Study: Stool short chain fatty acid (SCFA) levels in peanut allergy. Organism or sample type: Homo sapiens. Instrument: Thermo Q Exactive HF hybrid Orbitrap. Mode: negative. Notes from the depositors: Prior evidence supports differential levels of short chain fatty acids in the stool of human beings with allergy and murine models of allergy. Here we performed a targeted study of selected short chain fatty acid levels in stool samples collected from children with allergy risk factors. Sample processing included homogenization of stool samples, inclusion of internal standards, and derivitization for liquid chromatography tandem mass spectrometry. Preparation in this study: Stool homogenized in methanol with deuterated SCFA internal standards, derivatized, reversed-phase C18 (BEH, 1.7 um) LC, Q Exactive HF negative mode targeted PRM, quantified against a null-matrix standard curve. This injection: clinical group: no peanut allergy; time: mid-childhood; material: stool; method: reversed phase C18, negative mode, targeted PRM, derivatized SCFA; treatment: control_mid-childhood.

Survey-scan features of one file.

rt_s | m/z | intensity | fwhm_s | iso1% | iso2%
434 | 242.8746 | 4.0e3 | 2 | - | -
434 | 172.9364 | 3.9e3 | 9 | - | -
434 | 343.1223 | 8.7e3 | 23 | - | -
434 | 213.9107 | 4.3e3 | 4 | - | -
434 | 267.8871 | 4.1e3 | 9 | - | -
435 | 415.0876 | 8.2e3 | 3 | - | -
435 | 355.8936 | 3.9e3 | 11 | - | -
435 | 196.9435 | 3.9e3 | 5 | - | -
436 | 373.0640 | 5.4e3 | 2 | - | -
436 | 433.8369 | 4.2e3 | 20 | - | -
436 | 236.0676 | 1.8e4 | 3 | - | -
436 | 346.0450 | 8.8e3 | 3 | - | -
436 | 319.8880 | 3.9e3 | 1 | - | -
436 | 378.2151 | 5.7e3 | 1 | - | -
436 | 209.1854 | 5.3e3 | 2 | - | -
436 | 393.8498 | 3.9e3 | 15 | - | -
437 | 158.8922 | 4.3e3 | 4 | - | -
437 | 168.9803 | 3.9e3 | 3 | - | -
437 | 237.9075 | 3.9e3 | 14 | - | -
437 | 290.8988 | 4.3e3 | 55 | - | -
437 | 235.9899 | 9.2e3 | 11 | - | -
437 | 151.0392 | 6.6e3 | 12 | - | -
437 | 181.0155 | 5.6e3 | 14 | - | -
437 | 343.8938 | 4.5e3 | 30 | - | -
438 | 249.0300 | 4.4e3 | 12 | - | -
438 | 164.8947 | 4.4e3 | 46 | - | -
438 | 293.1258 | 4.0e3 | 2 | - | -
438 | 205.8393 | 1.1e4 | 63 | - | -
438 | 214.1445 | 6.3e3 | 10 | - | -
438 | 348.1204 | 5.5e3 | 2 | - | -
438 | 443.0939 | 5.0e3 | 2 | - | -
438 | 293.8850 | 1.1e4 | 66 | - | -
438 | 279.9548 | 1.0e4 | 65 | - | -
438 | 166.9260 | 7.4e3 | 34 | - | -
438 | 176.8835 | 4.1e3 | 18 | - | -
438 | 180.8123 | 3.9e3 | 7 | - | -
439 | 180.9229 | 8.0e3 | 19 | - | -
439 | 252.0989 | 5.8e3 | 3 | - | -
439 | 215.0922 | 4.5e3 | 19 | - | -
439 | 376.1629 | 4.3e3 | 2 | - | -
439 | 391.8971 | 3.8e3 | 4 | - | -
439 | 182.0643 | 1.1e4 | 3 | - | -
439 | 157.8716 | 1.0e4 | 10 | - | -
439 | 299.0960 | 8.5e3 | 25 | - | -
439 | 296.0581 | 6.5e3 | 3 | - | -
439 | 363.9777 | 5.5e3 | 4 | - | -
439 | 150.9460 | 5.4e3 | 63 | - | -
439 | 329.1431 | 1.8e4 | 11 | - | -
439 | 196.9464 | 1.4e4 | 7 | - | -
439 | 252.9967 | 1.1e4 | 66 | - | -
439 | 163.8966 | 6.9e3 | 46 | - | -
439 | 209.9186 | 5.4e3 | 25 | - | -
439 | 161.8932 | 4.3e3 | 18 | - | -
439 | 164.0345 | 3.9e3 | 9 | - | -
439 | 366.9643 | 6.5e3 | 5 | - | -
439 | 229.1444 | 6.1e3 | 56 | - | -
440 | 334.0660 | 2.1e4 | 4 | 16 | -
440 | 179.0456 | 9.8e3 | 3 | - | -
440 | 478.9885 | 7.1e3 | 3 | - | -
440 | 294.1099 | 6.7e3 | 3 | - | -
440 | 154.8976 | 4.5e3 | 48 | - | -
440 | 346.0717 | 3.9e3 | 1 | - | -
440 | 310.1572 | 1.3e4 | 4 | - | -
440 | 267.0759 | 1.1e4 | 4 | - | -
440 | 365.9750 | 4.4e3 | 2 | - | -
440 | 411.0011 | 4.4e3 | 3 | - | -
440 | 195.0600 | 4.2e3 | 3 | - | -
440 | 302.0397 | 1.0e4 | 3 | - | -
440 | 174.9962 | 7.4e3 | 11 | - | -
440 | 293.0392 | 5.1e3 | 3 | - | -
440 | 235.0490 | 5.0e3 | 3 | - | -
441 | 287.9127 | 4.5e3 | 4 | - | -
441 | 264.9095 | 4.1e3 | 4 | - | -
441 | 298.1566 | 4.0e3 | 9 | - | -
441 | 242.8746 | 3.9e3 | 6 | - | -
441 | 159.8685 | 4.6e3 | 6 | - | -
441 | 342.9478 | 4.3e3 | 16 | - | -
441 | 307.0471 | 5.5e3 | 2 | - | -
441 | 310.1047 | 4.6e3 | 2 | - | -
442 | 298.0180 | 1.5e4 | 3 | - | -
442 | 323.0400 | 1.5e4 | 3 | - | -
442 | 246.0284 | 1.0e4 | 3 | - | -
442 | 261.0417 | 8.5e3 | 3 | - | -
442 | 364.8781 | 5.2e3 | 21 | - | -
442 | 209.8334 | 4.3e3 | 10 | - | -
442 | 355.8935 | 3.9e3 | 3 | - | -
442 | 207.8364 | 1.1e4 | 62 | - | -
442 | 203.1476 | 1.1e4 | 3 | - | -
442 | 243.1237 | 6.1e3 | 17 | - | -
442 | 234.1580 | 4.7e3 | 64 | - | -
442 | 433.8369 | 4.6e3 | 1 | - | -
443 | 420.2146 | 6.1e3 | 3 | - | -
443 | 444.8915 | 4.7e3 | 38 | - | -
443 | 276.9222 | 4.1e3 | 6 | - | -
443 | 393.8498 | 4.3e3 | 2 | - | -
443 | 240.9108 | 9.4e3 | 65 | - | -
444 | 443.0937 | 1.1e4 | 2 | - | -
444 | 235.8616 | 9.4e3 | 8 | - | -
444 | 254.9057 | 4.1e3 | 6 | - | -
444 | 186.0014 | 4.9e3 | 57 | - | -
